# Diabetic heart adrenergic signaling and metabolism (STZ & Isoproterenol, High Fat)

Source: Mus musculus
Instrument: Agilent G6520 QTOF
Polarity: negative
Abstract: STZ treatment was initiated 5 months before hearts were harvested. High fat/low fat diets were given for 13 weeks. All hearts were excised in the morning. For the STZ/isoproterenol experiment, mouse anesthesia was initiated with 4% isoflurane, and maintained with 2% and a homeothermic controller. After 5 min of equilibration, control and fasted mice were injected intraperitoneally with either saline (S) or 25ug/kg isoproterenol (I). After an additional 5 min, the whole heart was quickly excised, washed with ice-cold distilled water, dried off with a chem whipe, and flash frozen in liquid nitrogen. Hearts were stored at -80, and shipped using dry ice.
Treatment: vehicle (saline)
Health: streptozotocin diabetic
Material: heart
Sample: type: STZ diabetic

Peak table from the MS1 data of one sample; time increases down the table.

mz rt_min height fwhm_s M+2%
309.264 6.05 1.1e3 7 -
894.557 6.05 9.0e2 57 -
812.509 6.07 3.0e3 63 -
870.556 6.07 1.7e3 36 -
522.467 6.08 8.9e2 26 -
938.962 6.08 8.4e2 53 -
876.559 6.12 2.0e3 48 -
253.204 6.13 1.3e3 23 -
221.107 6.13 8.6e2 16 -
249.134 6.17 2.7e3 43 -
777.512 6.17 1.8e3 43 -
159.093 6.17 1.6e3 21 -
892.566 6.17 1.5e3 35 -
742.512 6.18 2.5e3 60 -
256.078 6.18 1.0e3 12 -
727.514 6.20 1.5e3 46 -
871.585 6.20 1.4e3 13 -
847.600 6.22 9.6e2 24 -
878.561 6.23 3.7e3 48 -
154.939 6.23 1.0e3 11 -
602.461 6.23 9.3e2 35 -
359.104 6.23 9.2e2 30 -
744.481 6.23 9.0e2 33 -
134.888 6.23 8.6e2 7 -
222.088 6.23 8.2e2 6 -
697.454 6.25 2.5e3 75 -
538.170 6.25 1.5e3 59 52
671.442 6.25 1.1e3 49 -
730.462 6.25 9.2e2 44 -
247.032 6.25 8.9e2 19 -
110.969 6.27 2.2e3 17 -
698.459 6.27 1.9e3 63 -
846.575 6.27 1.8e3 33 -
895.581 6.28 1.2e3 55 -
271.091 6.28 1.1e3 16 -
882.542 6.28 9.0e2 19 -
757.523 6.30 1.1e3 65 -
239.061 6.30 9.6e2 13 -
381.085 6.30 9.2e2 20 -
845.560 6.31 4.0e3 56 -
177.081 6.31 1.1e3 18 -
391.276 6.31 8.5e2 6 -
726.517 6.33 3.1e3 88 -
173.083 6.33 1.9e3 11 -
600.212 6.33 1.1e3 53 -
731.474 6.33 8.3e2 35 -
343.109 6.35 2.3e3 75 -
756.523 6.35 2.0e3 66 -
393.357 6.35 1.1e3 27 -
407.143 6.35 1.0e3 19 -
764.497 6.35 9.1e2 17 -
243.033 6.36 2.0e3 13 -
443.114 6.36 1.5e3 46 -
814.516 6.36 1.1e3 39 -
871.581 6.36 1.0e3 30 -
803.513 6.36 1.0e3 25 -
821.541 6.38 1.8e3 16 -
472.159 6.38 1.3e3 28 -
92.922 6.38 1.2e3 55 -
559.450 6.38 9.8e2 35 -
723.471 6.38 9.8e2 66 -
854.535 6.40 3.0e3 73 -
733.459 6.40 1.5e3 42 -
258.906 6.40 9.8e2 6 -
800.514 6.41 1.8e3 67 -
221.057 6.41 1.5e3 25 -
208.060 6.41 1.0e3 39 -
806.518 6.41 9.9e2 17 -
764.504 6.41 8.8e2 9 -
879.571 6.43 2.9e3 47 -
381.081 6.43 9.3e2 12 -
880.552 6.45 2.4e3 46 -
855.529 6.45 1.9e3 72 -
782.534 6.45 1.0e3 40 -
822.537 6.46 1.5e3 28 -
828.527 6.48 2.8e3 89 -
856.519 6.48 1.5e3 39 -
309.264 6.48 9.8e2 20 -
765.528 6.48 9.6e2 35 -
734.466 6.48 9.3e2 31 -
795.502 6.50 4.0e3 59 -
769.481 6.50 3.4e3 30 -
368.346 6.50 1.5e3 56 -
221.061 6.50 1.5e3 13 -
738.480 6.51 1.4e3 40 -
138.017 6.51 1.3e3 11 -
171.094 6.51 1.2e3 26 -
177.031 6.51 8.3e2 17 -
137.016 6.53 3.9e3 15 -
870.549 6.53 1.3e3 26 -
1009.979 6.53 8.3e2 158 -
329.231 6.55 1.5e3 51 -
870.560 6.55 1.1e3 8 -
190.009 6.55 1.0e3 18 -
94.919 6.55 9.0e2 55 -
173.084 6.56 2.4e3 68 -
796.503 6.56 1.9e3 48 -
778.528 6.56 1.5e3 62 -
791.525 6.56 1.3e3 46 -
442.116 6.58 1.4e3 71 -
292.060 6.58 1.4e3 66 -
171.092 6.58 1.3e3 22 -
380.074 6.58 1.2e3 69 -
407.144 6.58 9.9e2 15 -
316.100 6.60 1.0e3 28 -
802.524 6.61 1.6e3 90 -
247.030 6.61 1.4e3 46 -
128.027 6.63 1.8e3 65 -
182.004 6.63 1.3e3 9 -
803.502 6.63 9.0e2 27 -
291.155 6.63 8.2e2 5 -
881.511 6.65 1.9e3 5 -
727.518 6.65 1.6e3 49 -
138.014 6.65 1.1e3 22 -
600.214 6.65 1.0e3 17 -
757.514 6.65 8.5e2 10 -
378.074 6.66 2.7e3 57 -
116.956 6.66 9.5e2 56 -
217.019 6.66 8.6e2 21 -
472.165 6.66 8.4e2 10 -
745.715 6.71 8.7e2 12 -
821.540 6.73 1.5e3 14 -
765.514 6.73 1.1e3 9 -
670.545 6.73 8.4e2 49 -
671.445 6.75 8.5e2 25 -
748.481 6.76 1.7e3 50 -
806.530 6.76 1.2e3 25 -
856.531 6.78 1.6e3 50 -
777.528 6.78 1.2e3 20 -
289.045 6.78 1.1e3 13 -
256.080 6.78 8.2e2 12 -
882.503 6.80 1.5e3 27 -
679.224 6.80 1.1e3 9 -
170.997 6.83 1.2e3 64 -
881.499 6.86 2.9e3 29 -
778.533 6.86 1.3e3 61 -
830.529 6.88 1.2e3 60 -
404.090 6.88 9.5e2 14 -
822.529 6.88 9.3e2 9 -
701.231 6.90 9.9e2 14 -
164.063 6.90 9.6e2 22 -
238.014 6.91 2.0e3 45 -
129.084 6.91 9.2e2 22 -
804.534 6.91 8.7e2 14 -
772.495 6.94 3.4e3 102 -
698.463 6.94 1.2e3 25 -
599.473 6.96 2.8e3 18 -
242.068 6.96 2.4e3 76 -
838.527 6.96 1.1e3 47 -
806.514 6.98 1.0e3 7 -
316.103 6.99 1.0e3 58 -
790.509 7.01 2.6e3 86 -
145.078 7.01 2.2e3 18 -
721.469 7.01 8.6e2 35 -
804.528 7.03 9.5e2 50 -
181.060 7.04 3.1e3 48 -
208.053 7.04 1.2e3 14 -
483.103 7.04 1.0e3 12 -
107.044 7.04 1.0e3 13 -
938.960 7.04 8.3e2 13 -
175.083 7.06 2.2e3 9 -
791.529 7.08 1.0e3 64 -
622.282 7.09 4.0e3 28 -
202.039 7.11 1.9e3 51 -
765.512 7.13 1.2e3 45 -
208.060 7.13 1.0e3 38 -
796.518 7.13 8.5e2 16 -
848.543 7.13 8.5e2 18 -
642.254 7.14 1.1e3 26 -
623.285 7.16 1.1e3 32 -
693.197 7.16 9.7e2 24 -
240.010 7.16 8.8e2 30 -
780.511 7.16 8.6e2 23 -
443.114 7.18 1.8e3 113 -
215.023 7.18 1.0e3 13 -
483.095 7.18 9.5e2 6 -
247.034 7.18 8.7e2 8 -
641.249 7.19 3.0e3 21 -
679.226 7.19 2.7e3 30 -
170.999 7.19 9.1e2 10 -
179.047 7.19 8.1e2 19 -
678.228 7.21 2.1e3 27 -
845.540 7.21 1.5e3 21 -
289.047 7.23 9.5e2 12 -
657.254 7.24 2.8e3 23 -
857.495 7.24 2.6e3 47 24
965.969 7.24 1.6e3 176 -
154.938 7.24 1.3e3 128 -
738.481 7.24 1.1e3 79 -
576.464 7.26 8.1e2 25 -
159.093 7.28 2.0e3 17 -
282.239 7.28 1.6e3 52 -
659.253 7.29 1.3e3 21 -
331.251 7.29 9.5e2 44 -
820.499 7.31 1.5e3 31 -
139.977 7.33 4.0e3 40 -
658.258 7.36 8.7e2 32 -
1159.957 7.38 9.8e2 272 -
194.041 7.39 1.0e3 8 -
157.114 7.39 8.3e2 26 -
277.204 7.41 1.5e3 50 -
807.964 7.41 1.4e3 208 -
642.541 7.41 1.0e3 36 -
1121.985 7.41 9.5e2 136 -
851.561 7.41 8.5e2 27 -
806.524 7.43 1.0e3 28 -
444.117 7.43 8.4e2 30 -
465.127 7.44 8.3e2 14 -
329.229 7.46 1.6e3 34 -
617.250 7.46 1.5e3 30 -
748.472 7.46 1.2e3 14 -
309.207 7.46 8.1e2 40 -
575.462 7.49 3.0e3 52 -
289.046 7.49 1.1e3 25 -
653.227 7.49 1.1e3 24 -
711.915 7.49 8.6e2 210 -
841.524 7.51 8.4e2 29 -
862.533 7.51 8.1e2 13 -
780.494 7.53 8.3e2 32 -
597.507 7.54 1.9e3 54 -
146.018 7.54 1.1e3 21 -
537.488 7.56 4.7e3 69 -
215.021 7.56 1.1e3 14 -
833.555 7.56 9.0e2 17 -
367.342 7.58 1.9e3 14 -
176.035 7.58 1.5e3 122 -
407.141 7.58 1.1e3 46 -
764.489 7.59 4.5e3 97 -
596.504 7.59 4.2e3 64 -
635.186 7.59 1.4e3 129 -
600.213 7.59 1.1e3 10 -
172.949 7.61 2.0e3 143 -
248.962 7.61 9.7e2 75 -
193.042 7.61 8.6e2 15 -
483.099 7.62 2.5e3 45 -
309.265 7.62 1.0e3 28 -
852.566 7.64 1.1e3 25 -
258.909 7.64 1.0e3 28 -
165.045 7.66 2.2e3 13 -
173.097 7.66 1.8e3 7 -
820.441 7.66 1.4e3 8 -
830.525 7.66 9.7e2 25 -
820.530 7.67 1.1e3 8 -
178.042 7.67 8.6e2 13 -
571.269 7.69 3.7e3 17 -
120.035 7.69 1.4e3 16 -
267.061 7.71 2.8e3 24 -
256.224 7.71 1.9e3 87 -
748.477 7.71 1.2e3 54 -
479.157 7.71 9.8e2 57 -
858.510 7.71 8.6e2 6 -
863.540 7.71 8.4e2 120 -
928.499 7.71 8.2e2 17 -
203.093 7.71 8.2e2 46 -
171.093 7.72 1.0e3 35 -
908.527 7.72 8.2e2 7 -
247.033 7.74 1.1e3 41 -
442.122 7.74 1.1e3 7 -
115.069 7.76 2.9e3 16 -
134.052 7.76 1.9e3 13 -
862.546 7.76 1.0e3 49 -
149.052 7.79 4.7e3 11 -
136.001 7.79 1.2e3 10 -
227.189 7.79 9.9e2 34 -
600.215 7.81 1.2e3 10 -
802.526 7.81 1.0e3 18 -
407.144 7.81 9.7e2 13 -
215.024 7.81 8.4e2 24 -
668.552 7.82 1.3e3 128 -
926.493 7.82 1.1e3 39 -
116.956 7.84 1.1e3 89 -
441.115 7.86 3.4e3 136 -
773.496 7.86 2.5e3 89 -
832.551 7.86 2.1e3 61 -
407.140 7.86 9.8e2 28 -
328.223 7.86 8.5e2 27 -
881.493 7.87 3.0e3 59 -
122.960 7.87 1.3e3 37 -
806.511 7.87 8.5e2 5 -
821.485 7.91 1.0e3 21 -
836.512 7.91 1.0e3 20 -
833.555 7.92 1.0e3 37 -
820.534 7.92 9.2e2 21 -
820.443 7.94 1.2e3 20 -
331.254 7.94 9.7e2 18 -
890.519 7.94 9.4e2 32 -
846.478 7.94 8.8e2 10 -
907.507 7.94 8.4e2 26 -
208.060 7.94 8.2e2 40 -
406.142 7.96 2.6e3 83 -
289.043 7.96 1.1e3 24 -
465.142 7.96 9.7e2 9 -
896.564 7.97 3.0e3 52 -
600.475 7.97 1.5e3 54 -
194.040 7.97 1.0e3 10 -
203.090 7.97 8.6e2 23 -
599.212 7.99 2.4e3 44 -
514.264 7.99 1.9e3 15 -
779.465 7.99 1.5e3 35 -
862.534 7.99 9.2e2 22 -
908.521 7.99 9.1e2 41 -
147.040 8.01 1.5e3 10 -
206.038 8.04 1.0e3 8 -
146.017 8.04 8.7e2 42 -
791.511 8.04 8.4e2 17 -
909.479 8.06 8.4e2 14 -
285.088 8.07 2.4e3 53 -
330.947 8.07 1.5e3 11 -
227.189 8.07 1.1e3 28 -
386.905 8.07 8.3e2 9 -
1015.527 8.09 1.1e3 17 -
120.031 8.09 8.2e2 38 -
600.213 8.11 1.1e3 26 -
821.502 8.11 1.1e3 20 -
331.252 8.11 1.1e3 25 -
477.938 8.11 8.4e2 13 -
182.038 8.12 1.8e3 27 -
282.239 8.12 1.4e3 33 -
328.949 8.14 2.9e3 15 -
562.498 8.14 2.2e3 44 -
475.940 8.14 1.7e3 13 -
329.229 8.14 1.6e3 24 -
408.135 8.14 1.3e3 19 -
711.961 8.17 1.8e3 9 -
592.544 8.17 9.2e2 49 -
211.122 8.19 2.4e3 16 -
433.957 8.19 1.8e3 19 -
836.978 8.19 1.3e3 14 -
145.981 8.19 1.3e3 24 -
282.240 8.19 1.2e3 8 -
1105.565 8.19 1.1e3 17 -
310.985 8.19 9.7e2 25 -
381.359 8.19 8.9e2 18 -
163.991 8.21 3.8e3 28 -
558.968 8.21 2.3e3 18 -
816.995 8.21 1.4e3 18 -
580.951 8.21 1.4e3 17 -
566.973 8.21 1.4e3 15 -
131.065 8.21 8.2e2 7 -
598.478 8.22 3.4e3 53 -
236.081 8.22 1.7e3 13 -
830.972 8.22 1.1e3 14 -
622.518 8.22 1.1e3 28 -
310.982 8.22 1.1e3 16 -
961.999 8.22 1.0e3 14 -
815.998 8.22 8.7e2 20 -
401.930 8.22 8.4e2 14 -
180.025 8.24 3.1e3 10 -
543.997 8.24 2.3e3 24 -
1104.562 8.24 1.5e3 22 -
408.131 8.24 1.4e3 20 -
689.988 8.24 1.3e3 12 -
292.974 8.24 1.3e3 18 -
907.524 8.24 8.9e2 36 -
330.955 8.24 8.8e2 8 -
1087.003 8.24 8.4e2 13 56
237.080 8.25 2.6e3 57 -
184.087 8.25 2.2e3 14 -
253.208 8.25 8.1e2 12 -
814.998 8.27 3.7e3 16 -
391.271 8.27 1.9e3 14 -
1067.017 8.27 1.0e3 15 -
683.980 8.27 8.3e2 15 -
808.989 8.29 1.8e3 19 40
410.111 8.29 1.7e3 25 -
288.962 8.29 1.0e3 22 -
277.206 8.29 9.4e2 23 -
796.016 8.29 9.3e2 25 -
940.007 8.30 2.2e3 17 43
1065.022 8.30 2.0e3 17 -
538.985 8.30 1.2e3 28 -
934.001 8.30 9.9e2 27 -
560.967 8.30 9.3e2 19 -
421.209 8.32 2.1e3 150 -
628.521 8.32 1.8e3 69 -
1190.034 8.32 1.0e3 14 -
135.036 8.34 1.2e3 18 -
176.034 8.34 1.1e3 14 -
202.098 8.35 3.1e3 15 -
341.070 8.40 3.8e3 14 -
423.080 8.40 2.7e3 16 -
787.010 8.40 2.1e3 51 -
192.054 8.40 1.2e3 14 -
937.975 8.40 8.4e2 131 -
204.056 8.42 1.2e3 14 -
889.504 8.42 9.3e2 63 -
536.987 8.44 3.1e3 57 -
789.005 8.44 9.0e2 50 -
912.021 8.45 1.4e3 47 -
145.982 8.49 9.1e2 15 -
888.496 8.50 1.8e3 64 -
1082.580 8.52 3.2e3 52 48
914.514 8.52 1.5e3 65 -
108.006 8.52 9.3e2 46 -
288.960 8.52 8.2e2 9 -
959.942 8.54 1.3e3 154 -
210.034 8.55 2.7e3 13 -
960.575 8.55 2.1e3 63 -
136.884 8.55 1.2e3 60 -
1150.075 8.55 8.3e2 12 -
